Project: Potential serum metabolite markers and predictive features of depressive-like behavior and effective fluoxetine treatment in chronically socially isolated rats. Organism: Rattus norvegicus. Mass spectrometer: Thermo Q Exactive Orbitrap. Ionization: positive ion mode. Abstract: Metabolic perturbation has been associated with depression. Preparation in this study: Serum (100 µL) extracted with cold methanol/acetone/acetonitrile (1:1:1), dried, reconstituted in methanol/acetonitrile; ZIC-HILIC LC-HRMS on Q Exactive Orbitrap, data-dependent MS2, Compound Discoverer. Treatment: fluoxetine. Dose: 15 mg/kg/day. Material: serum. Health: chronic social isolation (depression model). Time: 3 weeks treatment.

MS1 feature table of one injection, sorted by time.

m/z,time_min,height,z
84.081,6.57,6.8e5,-
142.122,6.57,5.1e5,-
193.041,6.57,2.0e5,-
172.096,6.57,1.4e5,-
111.055,6.57,1.0e5,-
97.076,6.57,1.0e5,-
188.070,6.57,1.0e5,-
172.133,6.57,8.6e4,-
126.066,6.57,8.1e4,-
259.096,6.57,6.8e4,-
328.320,6.57,6.6e4,-
171.138,6.57,6.1e4,-
195.038,6.57,5.5e4,-
122.060,6.57,5.5e4,-
212.149,6.57,3.7e4,-
170.081,6.57,3.6e4,-
128.107,6.63,1.3e6,1
195.057,6.63,1.3e6,1
86.096,6.63,1.0e6,-
177.046,6.63,8.5e5,1
205.041,6.63,6.1e5,1
74.096,6.63,6.1e5,-
125.015,6.63,6.0e5,1
358.112,6.63,5.8e5,-
351.016,6.63,5.3e5,-
149.045,6.63,5.0e5,-
139.119,6.63,4.9e5,-
182.081,6.63,4.8e5,-
312.110,6.63,4.0e5,-
218.138,6.63,4.0e5,-
151.031,6.63,3.8e5,-
220.081,6.63,3.3e5,-
223.051,6.63,3.2e5,-
128.070,6.63,3.1e5,-
222.067,6.63,2.9e5,-
140.070,6.63,2.3e5,-
142.077,6.63,2.1e5,-
430.972,6.63,1.8e5,-
206.048,6.63,1.8e5,-
129.104,6.63,1.7e5,-
195.122,6.63,1.7e5,-
115.054,6.63,1.6e5,-
271.059,6.63,1.6e5,-
531.308,6.63,1.4e5,-
514.282,6.63,1.4e5,-
162.076,6.63,1.4e5,-
163.030,6.63,1.4e5,-
289.154,6.63,1.4e5,-
141.070,6.63,1.3e5,-
122.027,6.63,1.3e5,-
153.066,6.63,1.3e5,-
153.028,6.63,1.1e5,-
225.048,6.63,1.0e5,-
120.065,6.63,9.6e4,-
257.112,6.63,8.0e4,-
251.048,6.63,8.0e4,-
179.025,6.63,7.4e4,-
103.069,6.63,7.2e4,-
117.070,6.63,6.8e4,-
123.044,6.63,6.5e4,-
220.063,6.63,6.1e4,-
109.076,6.63,6.0e4,-
152.026,6.63,5.8e4,-
232.154,6.63,4.9e4,-
61.038,6.63,4.6e4,-
227.083,6.63,4.0e4,-
192.086,6.63,3.6e4,-
112.075,6.63,3.6e4,-
152.107,6.63,3.5e4,-
154.086,6.63,3.2e4,-
156.102,6.63,2.9e4,-
166.086,6.68,1.4e6,1
144.982,6.68,1.4e6,-
120.081,6.68,1.2e6,1
84.057,6.68,1.0e6,-
116.070,6.68,1.0e6,1
224.094,6.68,9.4e5,-
200.164,6.68,7.8e5,1
166.053,6.68,7.3e5,-
90.055,6.68,7.2e5,-
213.123,6.68,6.9e5,1
64.016,6.68,5.1e5,-
456.330,6.68,4.3e5,-
105.042,6.68,3.6e5,-
303.070,6.68,3.5e5,-
130.122,6.68,3.1e5,-
188.128,6.68,2.9e5,-
72.081,6.68,2.8e5,-
138.995,6.68,2.7e5,-
127.039,6.68,2.3e5,-
176.113,6.68,2.2e5,-
312.216,6.68,2.1e5,-
139.050,6.68,1.8e5,-
435.205,6.68,1.7e5,-
213.982,6.68,1.5e5,-
325.052,6.68,1.4e5,-
141.102,6.68,1.2e5,-
236.083,6.68,1.2e5,-
321.126,6.68,1.1e5,-
141.113,6.68,1.1e5,-
172.956,6.68,1.0e5,-
368.424,6.68,9.9e4,-
296.125,6.68,9.7e4,-
144.081,6.68,9.4e4,-
205.097,6.68,8.4e4,-
92.110,6.68,8.3e4,-
126.022,6.68,6.8e4,-
76.039,6.68,6.7e4,-
208.060,6.68,6.5e4,-
155.118,6.68,6.2e4,-
148.060,6.68,5.7e4,-
144.138,6.68,5.4e4,-
83.045,6.68,4.9e4,-
230.175,6.68,4.8e4,-
251.184,6.68,4.5e4,-
130.061,6.68,3.9e4,-
158.096,6.68,3.9e4,-
414.130,6.68,3.9e4,-
169.977,6.68,3.4e4,-
137.998,6.68,3.0e4,-
157.141,6.73,1.2e6,-
218.113,6.73,1.2e6,-
184.063,6.73,9.6e5,-
201.086,6.73,8.1e5,1
216.159,6.73,7.3e5,-
159.076,6.73,6.1e5,-
298.273,6.73,5.0e5,-
286.200,6.73,3.8e5,-
158.117,6.73,3.4e5,-
271.092,6.73,1.5e5,-
88.112,6.73,1.1e5,-
459.180,6.73,1.0e5,-
114.055,6.73,9.6e4,-
181.988,6.73,9.4e4,-
152.070,6.73,8.5e4,-
113.071,6.73,7.5e4,-
201.990,6.73,6.6e4,-
146.081,6.73,6.4e4,-
60.056,6.73,4.2e4,-
107.060,6.73,4.0e4,-
115.075,6.73,3.9e4,-
489.313,6.73,3.8e4,-
136.075,6.73,3.4e4,-
274.110,6.79,2.4e5,-
274.200,6.79,2.2e5,-
409.178,6.79,1.2e5,-
308.185,6.79,1.1e5,-
216.068,6.79,6.1e4,-
776.557,6.84,6.9e5,1
774.541,6.84,4.0e5,-
302.214,6.84,3.3e5,-
804.588,6.84,2.2e5,1
806.604,6.84,1.7e5,1
191.117,6.84,6.0e4,-
724.526,6.90,1.6e6,1
748.525,6.90,1.1e6,1
780.588,6.90,1.0e6,1
778.572,6.90,6.2e5,1
300.198,6.90,4.8e5,-
458.177,6.90,3.0e5,-
808.618,6.90,2.1e5,1
306.169,6.90,1.7e5,-
83.040,6.90,9.0e4,-
369.351,6.90,6.5e4,-
822.597,6.90,5.0e4,-
182.009,6.90,4.8e4,-
533.324,6.96,1.2e6,1
887.562,6.96,5.8e5,1
298.114,6.96,3.0e5,-
262.128,6.96,3.0e5,1
286.152,6.96,2.6e5,-
83.051,6.96,1.9e5,-
160.096,6.96,1.2e5,-
792.551,6.96,1.2e5,1
498.287,6.96,1.2e5,-
272.185,6.96,1.1e5,-
83.080,6.96,8.9e4,-
790.533,6.96,5.1e4,-
768.551,7.01,1.6e6,1
627.533,7.01,1.4e6,1
740.520,7.01,6.4e5,1
766.536,7.01,3.9e5,1
274.183,7.01,2.5e5,-
764.520,7.01,2.2e5,1
890.572,7.01,1.5e5,1
430.972,7.01,9.4e4,-
613.518,7.01,7.9e4,-
722.509,7.01,7.1e4,-
754.536,7.01,5.7e4,-
876.557,7.07,1.4e6,1
754.570,7.07,9.8e5,1
599.502,7.07,7.0e5,1
742.536,7.07,5.1e5,1
726.541,7.07,4.8e5,-
782.601,7.07,4.5e5,1
859.531,7.07,3.1e5,1
702.541,7.07,1.9e5,-
302.195,7.07,1.7e5,-
728.556,7.07,1.7e5,1
810.634,7.07,1.1e5,-
83.044,7.07,6.5e4,-
808.544,7.07,2.5e4,-
744.552,7.12,1.5e6,1
716.520,7.12,1.0e6,1
301.138,7.12,8.5e5,-
442.351,7.12,4.6e5,1
444.367,7.12,4.5e5,1
796.582,7.12,2.0e5,1
730.571,7.12,1.9e5,1
601.517,7.12,1.4e5,1
863.560,7.12,1.4e5,1
758.602,7.12,1.3e5,1
794.566,7.12,1.1e5,-
747.570,7.12,9.5e4,-
71.060,7.12,2.2e4,-
279.169,7.18,1.6e6,-
74.060,7.18,1.3e6,-
852.557,7.18,1.1e6,1
880.588,7.18,6.4e5,1
885.546,7.18,5.3e5,1
575.502,7.18,5.0e5,1
416.336,7.18,4.5e5,-
603.533,7.18,3.9e5,1
192.159,7.18,3.5e5,-
275.174,7.18,3.0e5,-
835.530,7.18,2.9e5,1
857.514,7.18,2.4e5,1
625.517,7.18,2.1e5,1
414.320,7.18,1.9e5,-
134.081,7.18,1.9e5,-
258.169,7.18,1.8e5,-
440.336,7.18,1.7e5,-
704.555,7.18,1.5e5,-
330.226,7.18,1.2e5,-
577.517,7.18,1.0e5,-
237.159,7.18,6.2e4,-
84.057,7.23,1.4e6,-
83.058,7.23,1.1e6,-
354.226,7.23,2.9e5,-
386.289,7.23,2.4e5,-
292.157,7.23,2.1e5,-
247.167,7.23,1.8e5,-
87.091,7.23,1.6e5,-
198.148,7.23,1.3e5,-
465.204,7.23,1.2e5,-
85.028,7.23,1.2e5,-
772.579,7.23,1.1e5,-
861.543,7.23,7.5e4,-
143.119,7.23,6.0e4,-
274.164,7.23,5.3e4,-
122.060,7.23,3.8e4,-
84.081,7.29,1.2e6,-
267.115,7.29,7.4e5,-
99.080,7.29,7.0e5,-
202.143,7.29,5.5e5,-
318.124,7.29,4.9e5,-
130.159,7.29,3.9e5,-
388.305,7.29,3.6e5,-
154.061,7.29,2.5e5,-
340.102,7.29,2.1e5,-
170.081,7.29,1.3e5,-
192.068,7.29,1.1e5,-
883.529,7.29,9.7e4,-
294.100,7.29,9.2e4,-
168.138,7.29,8.9e4,-
83.076,7.29,7.4e4,-
61.048,7.29,6.2e4,-
828.556,7.29,5.7e4,-
356.351,7.29,5.7e4,-
338.341,7.29,4.7e4,-
164.070,7.29,3.7e4,-
210.148,7.29,2.6e4,-
342.336,7.35,6.4e5,1
88.075,7.35,4.7e5,-
770.567,7.35,3.1e5,1
370.367,7.35,2.7e5,1
390.336,7.35,2.7e5,1
299.138,7.35,2.4e5,-
328.211,7.35,2.2e5,-
70.065,7.35,1.8e5,-
83.069,7.35,1.8e5,-
152.037,7.35,1.5e5,-
216.159,7.35,1.4e5,-
172.133,7.35,1.3e5,-
80.049,7.35,7.7e4,-
124.075,7.35,7.6e4,-
117.103,7.35,6.6e4,-
402.356,7.35,4.3e4,-
118.086,7.40,1.5e6,-
364.138,7.40,4.2e5,-
186.148,7.40,3.3e5,-
174.112,7.40,2.3e5,-
413.140,7.40,2.0e5,-
83.052,7.40,1.6e5,-
132.055,7.40,8.0e4,-
129.102,7.40,7.8e4,-
213.982,7.40,7.4e4,-
135.091,7.40,6.1e4,-
224.127,7.40,5.9e4,-
201.991,7.40,5.4e4,-
60.081,7.40,4.6e4,-
136.075,7.40,4.1e4,-
371.314,7.40,3.4e4,-
224.095,7.46,1.4e6,-
83.058,7.46,1.3e6,-
118.122,7.46,9.4e5,-
233.151,7.46,6.6e5,-
85.028,7.46,5.3e5,-
173.081,7.46,5.2e5,-
832.509,7.46,4.8e5,1
360.273,7.46,2.6e5,-
302.195,7.46,2.4e5,-
83.067,7.46,2.4e5,-
284.330,7.46,2.1e5,-
194.117,7.46,2.0e5,-
195.122,7.46,1.8e5,-
316.211,7.46,1.7e5,-
228.195,7.46,1.2e5,-
126.022,7.46,1.0e5,-
71.049,7.46,9.0e4,-
154.086,7.46,7.9e4,-
171.138,7.46,6.7e4,-
300.180,7.46,6.0e4,-
178.122,7.46,5.8e4,-
430.375,7.46,5.4e4,-
298.346,7.46,4.2e4,-
159.124,7.46,4.1e4,-
212.149,7.46,4.0e4,-
812.541,7.51,1.6e6,1
414.978,7.51,6.0e5,1
335.021,7.51,5.6e5,-
258.134,7.51,2.8e5,-
617.233,7.51,2.2e5,-
432.004,7.51,1.7e5,-
255.065,7.51,1.5e5,-
99.091,7.51,1.3e5,-
124.039,7.51,1.3e5,-
134.117,7.51,1.2e5,-
840.571,7.51,1.0e5,-
127.086,7.51,9.9e4,-
109.521,7.51,9.6e4,-
174.149,7.51,8.2e4,-
125.107,7.51,6.9e4,-
137.987,7.51,4.8e4,-
112.018,7.51,3.7e4,-
431.096,7.57,3.5e5,-
61.028,7.57,1.0e5,-
170.117,7.57,8.2e4,-
97.076,7.57,5.9e4,-
102.091,7.62,1.5e6,1
476.276,7.62,7.9e5,1
459.249,7.62,6.8e5,1
88.039,7.62,6.1e5,-
130.159,7.62,5.1e5,1
84.044,7.62,4.1e5,-
123.085,7.62,4.1e5,-
146.060,7.62,4.0e5,-
190.143,7.62,2.8e5,-
156.065,7.62,2.7e5,-
184.133,7.62,2.7e5,-
114.091,7.62,2.0e5,-
354.226,7.62,2.0e5,-
788.541,7.62,1.9e5,1
441.238,7.62,1.6e5,-
220.100,7.62,1.5e5,-
790.556,7.62,1.3e5,1
152.070,7.62,1.0e5,-
162.058,7.62,9.5e4,-
226.107,7.62,9.5e4,-
287.236,7.62,9.3e4,-
138.091,7.62,7.8e4,-
130.065,7.62,7.6e4,-
151.096,7.62,5.9e4,-
106.052,7.62,5.7e4,-
109.076,7.62,5.0e4,-
148.060,7.62,4.2e4,-
97.039,7.62,3.4e4,-
239.096,7.62,3.4e4,-
165.102,7.62,3.3e4,-
326.377,7.62,2.7e4,-
74.096,7.68,1.1e6,1
123.055,7.68,8.5e5,1
200.128,7.68,4.1e5,-
435.249,7.68,2.6e5,1
90.091,7.68,2.6e5,-
150.058,7.68,2.2e5,-
125.071,7.68,1.2e5,-
150.055,7.68,1.1e5,-
180.102,7.68,1.0e5,-
126.066,7.68,8.5e4,-
223.106,7.68,7.7e4,-
223.988,7.68,7.6e4,-
180.065,7.68,7.5e4,-
205.017,7.68,7.1e4,-
98.984,7.68,6.0e4,-
110.060,7.68,5.4e4,-
110.020,7.73,1.3e6,-
222.097,7.73,1.2e6,-
128.070,7.73,9.5e5,-
186.076,7.73,9.4e5,-
